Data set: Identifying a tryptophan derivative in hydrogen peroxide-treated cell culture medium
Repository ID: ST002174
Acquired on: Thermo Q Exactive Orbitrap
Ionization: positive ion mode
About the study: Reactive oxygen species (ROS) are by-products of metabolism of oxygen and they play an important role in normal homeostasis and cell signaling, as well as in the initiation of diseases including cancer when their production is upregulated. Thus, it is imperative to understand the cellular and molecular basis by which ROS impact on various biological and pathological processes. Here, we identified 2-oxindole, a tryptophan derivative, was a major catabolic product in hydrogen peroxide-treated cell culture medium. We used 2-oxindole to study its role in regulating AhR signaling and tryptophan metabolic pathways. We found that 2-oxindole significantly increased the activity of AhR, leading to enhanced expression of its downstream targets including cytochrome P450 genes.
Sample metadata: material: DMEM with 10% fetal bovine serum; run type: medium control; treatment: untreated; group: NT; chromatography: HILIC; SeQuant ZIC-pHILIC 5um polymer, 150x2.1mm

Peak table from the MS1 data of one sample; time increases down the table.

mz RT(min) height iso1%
89.055 11.35 3.3e5 -
307.125 11.35 2.1e5 -
514.134 11.35 1.2e5 -
136.063 11.38 3.5e5 -
628.315 11.38 1.9e5 -
85.029 11.38 1.6e5 -
69.813 11.38 1.0e5 -
153.071 11.38 9.6e4 -
148.092 11.40 4.7e5 -
184.105 11.40 4.6e5 -
184.035 11.40 4.3e5 -
184.374 11.40 4.0e5 -
184.043 11.40 3.7e5 -
140.011 11.40 3.4e5 -
184.128 11.40 2.8e5 -
904.775 11.40 2.2e5 -
492.152 11.40 2.1e5 -
264.054 11.40 2.1e5 -
133.842 11.40 1.6e5 -
115.404 11.40 1.5e5 -
100.530 11.40 1.4e5 -
736.300 11.40 1.4e5 -
263.049 11.43 4.8e5 -
428.108 11.43 4.0e5 -
572.186 11.43 2.6e5 -
279.252 11.43 2.4e5 -
354.104 11.43 2.3e5 -
461.618 11.43 2.2e5 -
628.325 11.43 1.7e5 -
78.267 11.43 1.4e5 -
367.269 11.46 4.4e5 -
183.898 11.46 3.5e5 -
183.388 11.46 3.5e5 -
184.760 11.46 3.4e5 -
286.590 11.46 2.6e5 -
461.625 11.46 1.9e5 -
366.023 11.46 1.7e5 -
641.736 11.46 1.3e5 -
100.531 11.46 1.3e5 -
733.269 11.49 2.3e5 -
